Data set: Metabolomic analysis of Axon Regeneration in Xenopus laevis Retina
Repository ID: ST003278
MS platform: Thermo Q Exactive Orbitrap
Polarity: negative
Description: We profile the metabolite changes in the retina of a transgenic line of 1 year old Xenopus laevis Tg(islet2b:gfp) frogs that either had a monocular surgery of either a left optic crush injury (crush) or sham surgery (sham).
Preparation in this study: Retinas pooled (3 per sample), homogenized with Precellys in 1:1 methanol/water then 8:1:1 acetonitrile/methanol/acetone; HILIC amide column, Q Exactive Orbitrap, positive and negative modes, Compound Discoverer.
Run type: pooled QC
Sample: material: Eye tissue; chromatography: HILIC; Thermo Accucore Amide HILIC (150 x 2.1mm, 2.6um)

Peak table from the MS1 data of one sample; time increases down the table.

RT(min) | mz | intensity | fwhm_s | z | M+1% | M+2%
5.95 | 123.0473 | 4.6e3 | 29 | - | - | -
5.95 | 91.0148 | 4.6e3 | 17 | - | - | -
5.95 | 184.0722 | 4.4e3 | 29 | - | - | -
5.95 | 97.9300 | 4.3e3 | 8 | - | - | -
5.95 | 266.0882 | 4.1e3 | 10 | - | - | -
5.95 | 233.0857 | 4.0e3 | 29 | - | - | -
5.95 | 220.9600 | 3.9e3 | 33 | - | - | -
5.95 | 308.9162 | 3.6e3 | 30 | - | - | -
5.95 | 201.9569 | 3.4e3 | 19 | - | - | -
5.95 | 172.1476 | 3.3e3 | 15 | - | - | -
5.95 | 193.8146 | 3.0e3 | 12 | - | - | -
5.95 | 310.9311 | 3.0e3 | 21 | - | - | -
5.95 | 286.9120 | 2.8e3 | 17 | - | - | -
5.95 | 292.9868 | 2.7e3 | 21 | - | - | -
5.95 | 184.9591 | 2.6e3 | 23 | - | - | -
5.95 | 213.0707 | 2.6e3 | 23 | - | - | -
5.95 | 101.9465 | 2.2e3 | 13 | - | - | -
5.95 | 398.9510 | 1.9e3 | 24 | - | - | -
5.95 | 148.0428 | 1.9e3 | 25 | - | - | -
5.95 | 236.0208 | 1.9e3 | 21 | - | - | -
5.95 | 183.0322 | 1.9e3 | 21 | - | - | -
5.95 | 261.9141 | 1.8e3 | 17 | - | - | -
5.95 | 256.9591 | 1.8e3 | 27 | - | - | -
5.95 | 215.0933 | 1.8e3 | 16 | - | - | -
5.95 | 178.0712 | 1.7e3 | 14 | - | - | -
5.95 | 209.9336 | 1.6e3 | 13 | - | - | -
5.95 | 223.0454 | 1.6e3 | 28 | - | - | -
5.95 | 376.9036 | 1.6e3 | 26 | - | - | -
5.95 | 364.8776 | 1.6e3 | 24 | - | - | -
5.95 | 119.9927 | 1.5e3 | 18 | - | - | -
5.95 | 176.8885 | 1.4e3 | 17 | - | - | -
5.95 | 289.0405 | 1.3e3 | 12 | - | - | -
5.99 | 170.9434 | 4.6e4 | 33 | - | - | -
5.99 | 269.0879 | 4.4e4 | 33 | 1 | 10 | -
5.99 | 275.1081 | 3.9e4 | 29 | - | - | -
5.99 | 219.0964 | 3.5e4 | 15 | 1 | 7 | -
5.99 | 173.0842 | 3.2e4 | 12 | - | - | -
5.99 | 254.1244 | 2.8e4 | 23 | 1 | 11 | -
5.99 | 135.9699 | 2.2e4 | 12 | - | - | -
5.99 | 91.0042 | 1.8e4 | 19 | - | - | -
5.99 | 129.9747 | 1.4e4 | 36 | - | - | -
5.99 | 221.0118 | 1.4e4 | 13 | - | - | -
5.99 | 206.0123 | 1.3e4 | 15 | - | - | -
5.99 | 200.0689 | 1.2e4 | 12 | - | - | -
5.99 | 150.9406 | 1.1e4 | 17 | - | - | -
5.99 | 235.9258 | 9.6e3 | 17 | - | - | -
5.99 | 231.0707 | 9.0e3 | 10 | - | - | -
5.99 | 112.9866 | 8.2e3 | 10 | - | - | -
5.99 | 210.0978 | 8.0e3 | 19 | - | - | -
5.99 | 201.0375 | 6.7e3 | 12 | - | - | -
5.99 | 298.1508 | 6.4e3 | 15 | - | - | -
5.99 | 152.9376 | 4.2e3 | 15 | - | - | -
5.99 | 374.9065 | 4.1e3 | 29 | - | - | -
5.99 | 207.0504 | 3.9e3 | 21 | - | - | -
5.99 | 148.9791 | 3.4e3 | 31 | - | - | -
5.99 | 274.1048 | 3.4e3 | 10 | - | - | -
5.99 | 202.0660 | 3.2e3 | 19 | - | - | -
5.99 | 197.9626 | 2.9e3 | 33 | - | - | -
5.99 | 252.9472 | 2.7e3 | 24 | - | - | -
5.99 | 298.8873 | 2.5e3 | 27 | - | - | -
5.99 | 227.0588 | 2.3e3 | 13 | - | - | -
5.99 | 194.9236 | 2.2e3 | 17 | - | - | -
5.99 | 164.9467 | 2.0e3 | 35 | - | - | -
5.99 | 293.0893 | 2.0e3 | 15 | - | - | -
5.99 | 72.9918 | 2.0e3 | 17 | - | - | -
5.99 | 224.7873 | 2.0e3 | 12 | - | - | -
5.99 | 183.8971 | 1.8e3 | 11 | - | - | -
5.99 | 144.8926 | 1.7e3 | 13 | - | - | -
5.99 | 242.0515 | 1.7e3 | 17 | - | - | -
5.99 | 311.1687 | 1.7e3 | 22 | - | - | -
5.99 | 193.9177 | 1.7e3 | 24 | - | - | -
5.99 | 248.9731 | 1.6e3 | 30 | - | - | -
5.99 | 260.9162 | 1.4e3 | 18 | - | - | -
5.99 | 288.9091 | 1.4e3 | 8 | - | - | -
5.99 | 151.9472 | 1.3e3 | 17 | - | - | -
5.99 | 135.0263 | 1.2e3 | 17 | - | - | -
6.03 | 82.9528 | 6.6e4 | 15 | - | - | -
6.03 | 256.0494 | 4.1e4 | 17 | 1 | 9 | 32
6.03 | 262.1197 | 4.0e4 | 12 | 1 | 13 | -
6.03 | 158.9901 | 3.2e4 | 18 | 1 | 5 | -
6.03 | 84.9499 | 2.1e4 | 17 | - | - | -
6.03 | 381.1601 | 1.9e4 | 17 | - | - | -
6.03 | 222.7901 | 9.7e3 | 10 | - | - | -
6.03 | 187.0412 | 8.8e3 | 17 | - | - | -
6.03 | 236.0773 | 7.8e3 | 12 | - | - | -
6.03 | 249.9416 | 7.5e3 | 15 | - | - | -
6.03 | 100.0027 | 7.4e3 | 12 | - | - | -
6.03 | 190.8177 | 5.2e3 | 14 | - | - | -
6.03 | 194.9671 | 3.5e3 | 14 | - | - | -
6.03 | 286.7347 | 3.3e3 | 9 | - | - | -
6.03 | 172.1479 | 2.9e3 | 8 | - | - | -
6.03 | 226.0830 | 2.4e3 | 10 | - | - | -
6.03 | 452.9229 | 2.3e3 | 28 | - | - | -
6.03 | 112.9878 | 2.3e3 | 15 | - | - | -
6.03 | 423.2071 | 2.2e3 | 20 | - | - | -
6.03 | 298.0963 | 2.2e3 | 13 | - | - | -
6.03 | 153.9912 | 2.1e3 | 20 | - | - | -
6.03 | 237.0991 | 2.0e3 | 20 | - | - | -
6.03 | 322.1119 | 2.0e3 | 15 | - | - | -
6.03 | 286.9508 | 1.9e3 | 21 | - | - | -
6.03 | 223.0832 | 1.9e3 | 15 | - | - | -
6.03 | 211.0582 | 1.7e3 | 11 | - | - | -
6.03 | 186.0448 | 1.7e3 | 15 | - | - | -
6.03 | 218.9285 | 1.6e3 | 15 | - | - | -
6.06 | 254.7625 | 9.0e3 | 11 | - | - | -
6.06 | 383.1571 | 5.3e3 | 17 | - | - | -
6.06 | 386.0747 | 4.7e3 | 17 | - | - | -
6.08 | 134.8678 | 2.2e3 | 15 | - | - | -
6.08 | 180.8778 | 1.9e3 | 7 | - | - | -
6.08 | 387.1145 | 1.8e3 | 8 | - | - | -
6.08 | 287.0780 | 1.3e3 | 10 | - | - | -
6.08 | 180.9886 | 1.0e3 | 8 | - | - | -
6.11 | 190.9278 | 6.1e4 | 8 | 1 | 3 | -
6.11 | 138.8590 | 5.1e4 | 15 | - | - | -
6.11 | 160.8411 | 4.8e4 | 14 | - | - | -
6.11 | 162.8382 | 4.4e4 | 7 | - | - | -
6.11 | 170.8700 | 2.9e4 | 12 | - | - | -
6.11 | 127.8962 | 2.9e4 | 11 | - | - | -
6.11 | 172.8670 | 2.1e4 | 11 | - | - | -
6.11 | 258.9158 | 1.5e4 | 12 | - | - | -
6.11 | 159.8685 | 1.5e4 | 7 | - | - | -
6.11 | 204.9435 | 1.5e4 | 8 | - | - | -
6.11 | 146.9376 | 1.0e4 | 8 | - | - | -
6.11 | 305.9632 | 7.5e3 | 11 | - | - | -
6.11 | 248.8869 | 7.3e3 | 8 | - | - | -
6.11 | 178.8147 | 6.6e3 | 10 | - | - | -
6.11 | 326.9034 | 6.5e3 | 11 | - | - | -
6.11 | 307.9607 | 5.7e3 | 12 | - | - | -
6.11 | 142.8956 | 5.6e3 | 14 | - | - | -
6.11 | 194.9146 | 5.5e3 | 8 | - | - | -
6.11 | 146.9073 | 5.1e3 | 12 | - | - | -
6.11 | 130.0611 | 4.9e3 | 15 | - | - | -
6.11 | 184.8858 | 4.8e3 | 15 | - | - | -
6.11 | 212.8342 | 4.4e3 | 11 | - | - | -
6.11 | 126.8798 | 4.3e3 | 11 | - | - | -
6.11 | 214.8325 | 3.8e3 | 9 | - | - | -
6.11 | 158.8457 | 3.7e3 | 11 | - | - | -
6.11 | 272.9316 | 3.7e3 | 12 | - | - | -
6.11 | 174.8640 | 3.5e3 | 12 | - | - | -
6.11 | 144.8938 | 2.8e3 | 17 | - | - | -
6.11 | 186.8828 | 2.7e3 | 12 | - | - | -
6.11 | 171.8701 | 2.6e3 | 21 | - | - | -
6.11 | 148.9055 | 2.4e3 | 10 | - | - | -
6.11 | 316.8744 | 2.2e3 | 14 | - | - | -
6.11 | 164.0038 | 2.2e3 | 5 | - | - | -
6.11 | 128.8770 | 2.1e3 | 15 | - | - | -
6.11 | 252.0988 | 2.0e3 | 5 | - | - | -
6.11 | 325.9065 | 1.9e3 | 24 | - | - | -
6.11 | 250.8840 | 1.8e3 | 27 | - | - | -
6.11 | 340.9190 | 1.8e3 | 7 | - | - | -
6.11 | 168.8746 | 1.7e3 | 15 | - | - | -
6.11 | 262.9027 | 1.7e3 | 9 | - | - | -
6.11 | 218.9592 | 1.5e3 | 5 | - | - | -
6.11 | 352.0726 | 1.3e3 | 8 | - | - | -
6.11 | 249.8871 | 1.2e3 | 7 | - | - | -
6.14 | 225.7954 | 5.8e4 | 12 | 1 | 5 | 25
6.14 | 136.8609 | 5.7e4 | 16 | - | - | -
6.14 | 165.0003 | 7.8e3 | 11 | - | - | -
6.14 | 176.8165 | 5.8e3 | 15 | - | - | -
6.14 | 244.8066 | 3.9e3 | 9 | - | - | -
6.14 | 139.0009 | 3.3e3 | 12 | - | - | -
6.14 | 132.8701 | 2.8e3 | 15 | - | - | -
6.14 | 139.8959 | 2.7e3 | 12 | - | - | -
6.14 | 246.8049 | 2.7e3 | 9 | - | - | -
6.14 | 229.7906 | 2.4e3 | 11 | - | - | -
6.14 | 309.9582 | 1.9e3 | 12 | - | - | -
6.14 | 176.0668 | 1.7e3 | 12 | - | - | -
6.14 | 418.0807 | 1.5e3 | 25 | - | - | -
6.14 | 298.9430 | 1.5e3 | 9 | - | - | -
6.14 | 312.7311 | 1.4e3 | 9 | - | - | -
6.17 | 177.8647 | 1.3e3 | 15 | - | - | -
6.17 | 314.7288 | 7.8e2 | 7 | - | - | -
6.20 | 162.8382 | 3.4e4 | 9 | - | - | -
6.20 | 130.9565 | 1.4e3 | 18 | - | - | -
6.26 | 82.9706 | 1.1e4 | 9 | - | - | -
6.26 | 87.7210 | 7.6e2 | 9 | - | - | -
6.32 | 162.8382 | 5.3e4 | 6 | - | - | -
6.32 | 189.9308 | 6.5e3 | 9 | - | - | -
6.32 | 198.0489 | 1.9e3 | 25 | - | - | -
6.32 | 188.0200 | 9.9e2 | 20 | - | - | -
6.39 | 93.0066 | 3.1e3 | 8 | - | - | -
6.39 | 207.8361 | 7.0e2 | 8 | - | - | -
6.42 | 160.8411 | 7.1e4 | 11 | - | - | -
6.42 | 162.8381 | 6.4e4 | 6 | - | - | -
6.42 | 164.8352 | 2.0e4 | 6 | - | - | -
6.42 | 102.9555 | 1.7e4 | 8 | - | - | -
6.42 | 384.8621 | 1.6e3 | 6 | - | - | -
6.42 | 87.7172 | 1.0e3 | 23 | - | - | -
6.42 | 116.9713 | 9.8e2 | 37 | - | - | -
6.49 | 196.0720 | 1.8e3 | 12 | - | - | -
6.49 | 510.8810 | 6.6e2 | 35 | - | - | -
6.52 | 82.9528 | 7.8e3 | 11 | - | - | -
6.55 | 132.8667 | 5.5e4 | 6 | - | - | -
6.60 | 135.9698 | 2.8e3 | 11 | - | - | -
6.60 | 150.9405 | 2.3e3 | 28 | - | - | -
6.60 | 221.0119 | 1.1e3 | 20 | - | - | -
6.60 | 218.9285 | 1.0e3 | 31 | - | - | -
6.60 | 87.7173 | 6.8e2 | 11 | - | - | -
6.62 | 104.9526 | 4.9e3 | 9 | - | - | -
6.62 | 173.0841 | 1.2e3 | 15 | - | - | -
